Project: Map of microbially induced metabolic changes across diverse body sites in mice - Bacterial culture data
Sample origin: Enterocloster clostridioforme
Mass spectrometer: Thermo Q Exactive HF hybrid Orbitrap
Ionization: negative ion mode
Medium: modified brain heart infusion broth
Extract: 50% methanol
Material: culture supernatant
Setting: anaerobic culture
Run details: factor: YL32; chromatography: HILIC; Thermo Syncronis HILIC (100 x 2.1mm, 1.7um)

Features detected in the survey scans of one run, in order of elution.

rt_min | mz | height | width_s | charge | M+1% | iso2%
0.84 | 187.097 | 2.6e4 | 3 | - | - | -
0.84 | 83.930 | 1.5e4 | 11 | - | - | -
0.84 | 189.040 | 1.4e4 | 2 | - | - | -
0.84 | 178.050 | 1.2e4 | 4 | - | - | -
0.84 | 179.891 | 1.1e4 | 8 | - | - | -
0.84 | 109.040 | 9.4e3 | 11 | - | - | -
0.85 | 83.025 | 6.4e4 | 3 | - | - | -
0.85 | 138.055 | 5.3e4 | 3 | - | - | -
0.85 | 117.055 | 4.8e4 | 3 | - | - | -
0.85 | 171.011 | 2.8e4 | 2 | - | - | -
0.85 | 124.040 | 2.3e4 | 4 | - | - | -
0.85 | 214.107 | 2.2e4 | 2 | - | - | -
0.85 | 118.924 | 2.1e4 | 11 | - | - | -
0.85 | 145.931 | 2.0e4 | 9 | - | - | -
0.85 | 146.927 | 1.9e4 | 7 | - | - | -
0.85 | 198.058 | 1.8e4 | 2 | - | - | -
0.85 | 226.115 | 1.8e4 | 6 | - | - | -
0.85 | 101.924 | 1.4e4 | 10 | - | - | -
0.85 | 173.081 | 1.2e4 | 9 | - | - | -
0.87 | 145.050 | 8.4e4 | 5 | 1 | 5 | -
0.87 | 125.024 | 5.1e4 | 3 | - | - | -
0.87 | 329.232 | 4.3e4 | 10 | 1 | 19 | -
0.87 | 110.024 | 4.1e4 | 5 | - | - | -
0.87 | 328.808 | 3.4e4 | 11 | - | - | -
0.87 | 310.840 | 1.9e4 | 11 | - | - | -
0.87 | 143.034 | 1.6e4 | 9 | - | - | -
0.87 | 153.055 | 1.4e4 | 5 | - | - | -
0.88 | 313.835 | 4.4e4 | 11 | 1 | 11 | -
0.88 | 235.819 | 4.1e4 | 11 | - | - | -
0.88 | 162.055 | 2.1e4 | 7 | - | - | -
0.88 | 232.824 | 1.9e4 | 11 | - | - | -
0.88 | 334.744 | 1.4e4 | 3 | - | - | -
0.88 | 269.787 | 1.2e4 | 9 | - | - | -
0.89 | 110.035 | 2.1e4 | 9 | - | - | -
0.89 | 289.972 | 1.6e4 | 4 | - | - | -
0.89 | 184.061 | 1.3e4 | 8 | - | - | -
0.89 | 454.983 | 9.9e3 | 2 | - | - | -
0.90 | 140.035 | 4.4e4 | 7 | 1 | 6 | -
0.90 | 100.926 | 3.8e4 | 4 | - | - | -
0.90 | 84.009 | 2.7e4 | 5 | - | - | -
0.90 | 214.086 | 2.1e4 | 4 | - | - | -
0.90 | 153.030 | 1.2e4 | 5 | - | - | -
0.92 | 109.029 | 7.6e4 | 3 | - | - | -
0.92 | 187.097 | 2.9e4 | 3 | - | - | -
0.92 | 153.019 | 2.4e4 | 3 | - | - | -
0.92 | 345.079 | 2.3e4 | 2 | - | - | -
0.92 | 245.006 | 2.2e4 | 3 | - | - | -
0.92 | 305.967 | 2.2e4 | 4 | - | - | -
0.92 | 323.097 | 2.2e4 | 2 | - | - | -
0.92 | 321.885 | 2.0e4 | 3 | - | - | -
0.92 | 323.882 | 1.8e4 | 2 | - | - | -
0.92 | 261.977 | 1.4e4 | 3 | - | - | -
0.92 | 328.957 | 1.4e4 | 4 | - | - | -
0.92 | 219.003 | 1.4e4 | 3 | - | - | -
0.92 | 261.970 | 1.3e4 | 3 | - | - | -
0.92 | 114.019 | 1.2e4 | 2 | - | - | -
0.93 | 128.035 | 7.9e4 | 7 | - | - | -
0.93 | 156.102 | 7.1e4 | 4 | - | - | -
0.93 | 157.967 | 2.8e4 | 4 | - | - | -
0.93 | 139.944 | 1.6e4 | 8 | - | - | -
0.93 | 244.849 | 1.3e4 | 5 | - | - | -
0.93 | 164.071 | 1.1e4 | 6 | - | - | -
0.93 | 300.017 | 1.1e4 | 2 | - | - | -
0.93 | 150.889 | 1.0e4 | 8 | - | - | -
0.94 | 146.938 | 8.2e4 | 11 | - | - | -
0.94 | 171.027 | 5.1e4 | 4 | - | - | -
0.94 | 197.045 | 2.3e4 | 4 | - | - | -
0.94 | 309.144 | 2.1e4 | 4 | 1 | 18 | -
0.94 | 246.846 | 1.5e4 | 7 | - | - | -
0.94 | 87.008 | 1.4e4 | 14 | - | - | -
0.94 | 235.925 | 1.2e4 | 11 | - | - | -
0.94 | 283.074 | 1.2e4 | 3 | - | - | -
0.94 | 203.964 | 1.1e4 | 4 | - | - | -
0.94 | 500.782 | 1.0e4 | 8 | - | - | -
0.94 | 159.065 | 9.9e3 | 5 | - | - | -
0.94 | 268.079 | 9.6e3 | 3 | - | - | -
0.94 | 212.910 | 9.3e3 | 12 | - | - | -
0.94 | 370.876 | 9.0e3 | 4 | - | - | -
0.95 | 200.128 | 8.7e4 | 4 | 1 | 9 | -
0.95 | 131.034 | 7.5e4 | 4 | - | - | -
0.95 | 128.959 | 3.7e4 | 11 | - | - | -
0.95 | 119.050 | 1.6e4 | 5 | - | - | -
0.95 | 172.079 | 1.4e4 | 4 | - | - | -
0.95 | 318.206 | 1.1e4 | 4 | - | - | -
0.97 | 185.962 | 4.9e4 | 5 | - | - | -
0.97 | 233.048 | 4.4e4 | 5 | 1 | 12 | -
0.97 | 201.801 | 4.2e4 | 9 | - | - | -
0.97 | 297.732 | 3.7e4 | 5 | 1 | 14 | 47
0.97 | 100.952 | 3.2e4 | 6 | - | - | -
0.97 | 295.735 | 2.9e4 | 5 | - | - | -
0.97 | 115.944 | 2.5e4 | 6 | - | - | -
0.97 | 146.927 | 2.4e4 | 4 | - | - | -
0.97 | 137.035 | 2.2e4 | 13 | - | - | -
0.97 | 330.103 | 2.1e4 | 13 | 1 | 9 | -
0.97 | 182.988 | 2.0e4 | 3 | - | - | -
0.97 | 193.815 | 2.0e4 | 7 | - | - | -
0.97 | 144.955 | 1.5e4 | 6 | - | - | -
0.97 | 85.029 | 9.3e3 | 6 | - | - | -
0.97 | 160.841 | 9.1e3 | 10 | - | - | -
0.98 | 153.868 | 7.6e4 | 6 | - | - | -
0.98 | 236.816 | 5.6e4 | 11 | - | - | -
0.98 | 155.865 | 4.7e4 | 4 | - | - | -
0.98 | 253.793 | 3.1e4 | 6 | - | - | -
0.98 | 207.050 | 2.6e4 | 8 | 1 | 7 | -
0.98 | 137.024 | 2.6e4 | 7 | - | - | -
0.98 | 255.790 | 2.4e4 | 4 | - | - | -
0.98 | 194.905 | 2.2e4 | 10 | - | - | -
0.98 | 201.956 | 2.1e4 | 7 | - | - | -
0.98 | 124.040 | 1.7e4 | 6 | - | - | -
0.98 | 255.821 | 1.6e4 | 11 | - | - | -
0.98 | 119.034 | 1.6e4 | 5 | - | - | -
0.98 | 163.897 | 1.4e4 | 4 | - | - | -
0.98 | 243.898 | 1.4e4 | 4 | - | - | -
0.98 | 257.818 | 1.3e4 | 13 | - | - | -
0.98 | 237.816 | 1.1e4 | 10 | - | - | -
0.98 | 155.011 | 1.1e4 | 5 | - | - | -
0.98 | 119.907 | 1.1e4 | 4 | - | - | -
0.98 | 179.007 | 9.7e3 | 4 | - | - | -
0.98 | 245.896 | 8.8e3 | 4 | - | - | -
0.99 | 71.014 | 1.2e4 | 5 | - | - | -
1.00 | 100.914 | 3.2e4 | 13 | - | - | -
1.00 | 115.897 | 2.4e4 | 18 | - | - | -
1.00 | 146.927 | 2.2e4 | 4 | - | - | -
1.00 | 100.926 | 2.2e4 | 3 | - | - | -
1.00 | 227.128 | 8.7e3 | 10 | - | - | -
1.01 | 61.988 | 4.5e4 | 11 | - | - | -
1.01 | 273.977 | 9.2e3 | 4 | - | - | -
1.03 | 100.926 | 1.9e4 | 3 | - | - | -
1.04 | 189.949 | 7.6e4 | 7 | 1 | 8 | -
1.04 | 203.001 | 4.7e4 | 7 | 1 | 6 | -
1.04 | 243.967 | 4.5e4 | 6 | - | - | -
1.04 | 169.834 | 3.5e4 | 10 | - | - | -
1.04 | 186.954 | 2.8e4 | 6 | - | - | -
1.04 | 356.861 | 2.1e4 | 9 | 1 | 22 | -
1.04 | 171.830 | 2.1e4 | 12 | - | - | -
1.04 | 157.930 | 2.0e4 | 8 | - | - | -
1.04 | 288.873 | 1.8e4 | 7 | 1 | 26 | -
1.04 | 157.871 | 1.6e4 | 10 | - | - | -
1.04 | 169.952 | 1.1e4 | 10 | - | - | -
1.04 | 157.870 | 1.1e4 | 6 | - | - | -
1.04 | 173.828 | 8.7e3 | 10 | - | - | -
1.05 | 167.836 | 8.9e4 | 10 | - | - | -
1.05 | 169.833 | 8.2e4 | 10 | - | - | -
1.05 | 143.951 | 5.4e4 | 7 | - | - | -
1.05 | 118.004 | 4.4e4 | 7 | - | - | -
1.05 | 134.865 | 4.3e4 | 12 | - | - | -
1.05 | 201.037 | 3.1e4 | 7 | - | - | -
1.05 | 136.862 | 2.3e4 | 13 | - | - | -
1.05 | 247.808 | 1.1e4 | 19 | - | - | -
1.08 | 134.864 | 6.5e4 | 12 | - | - | -
1.08 | 155.873 | 4.8e4 | 11 | - | - | -
1.08 | 172.946 | 2.5e4 | 10 | 1 | 10 | -
1.08 | 100.914 | 2.1e4 | 20 | - | - | -
1.08 | 93.009 | 1.6e4 | 7 | - | - | -
1.08 | 359.032 | 1.5e4 | 6 | - | - | -
1.08 | 100.926 | 1.4e4 | 4 | 1 | 15 | -
1.08 | 57.975 | 1.1e4 | 6 | - | - | -
1.08 | 144.890 | 1.1e4 | 28 | - | - | -
1.08 | 259.107 | 9.6e3 | 5 | - | - | -
1.08 | 174.957 | 9.4e3 | 13 | - | - | -
1.09 | 94.004 | 6.4e4 | 11 | 1 | 3 | -
1.09 | 100.952 | 1.7e4 | 4 | - | - | -
1.09 | 281.138 | 1.4e4 | 11 | 1 | 16 | -
1.09 | 189.040 | 1.1e4 | 18 | - | - | -
1.09 | 89.040 | 1.1e4 | 9 | - | - | -
1.09 | 136.861 | 9.0e3 | 15 | - | - | -
1.10 | 112.017 | 3.4e4 | 12 | - | - | -
1.10 | 290.175 | 1.0e4 | 14 | - | - | -
1.11 | 142.087 | 3.2e4 | 12 | - | - | -
1.11 | 111.041 | 3.1e4 | 8 | - | - | -
1.11 | 100.926 | 2.1e4 | 5 | 1 | 10 | -
1.11 | 146.927 | 1.9e4 | 17 | - | - | -
1.11 | 115.897 | 1.8e4 | 21 | - | - | -
1.13 | 110.998 | 2.6e4 | 5 | - | - | -
1.14 | 90.009 | 5.6e4 | 5 | - | - | -
1.14 | 151.947 | 1.9e4 | 16 | - | - | -
1.14 | 179.055 | 1.5e4 | 10 | - | - | -
1.15 | 83.025 | 2.9e4 | 7 | - | - | -
1.15 | 428.184 | 2.2e4 | 14 | 1 | 22 | -
1.15 | 186.113 | 1.6e4 | 10 | - | - | -
1.18 | 131.034 | 4.9e4 | 12 | 1 | 7 | -
1.18 | 102.985 | 3.2e4 | 5 | - | - | -
1.18 | 137.024 | 2.7e4 | 8 | - | - | -
1.19 | 87.045 | 1.7e4 | 14 | - | - | -
1.19 | 189.920 | 1.0e4 | 36 | - | - | -
1.20 | 161.045 | 2.8e4 | 14 | - | - | -
1.21 | 100.926 | 2.2e4 | 10 | - | - | -
1.21 | 257.077 | 1.3e4 | 14 | - | - | -
1.23 | 269.044 | 2.4e4 | 7 | 1 | 13 | -
1.23 | 143.034 | 1.8e4 | 8 | - | - | -
1.23 | 209.044 | 9.2e3 | 8 | - | - | -
1.24 | 180.066 | 9.1e3 | 10 | - | - | -
1.28 | 262.143 | 2.6e4 | 9 | 1 | 17 | -
1.28 | 314.833 | 1.1e4 | 36 | - | - | -
1.30 | 313.835 | 4.6e4 | 41 | 1 | 10 | -
1.30 | 253.793 | 1.7e4 | 23 | - | - | -
1.30 | 111.008 | 1.6e4 | 5 | - | - | -
1.30 | 100.926 | 1.6e4 | 8 | - | - | -
1.30 | 255.790 | 1.3e4 | 20 | - | - | -
1.30 | 144.996 | 1.2e4 | 7 | - | - | -
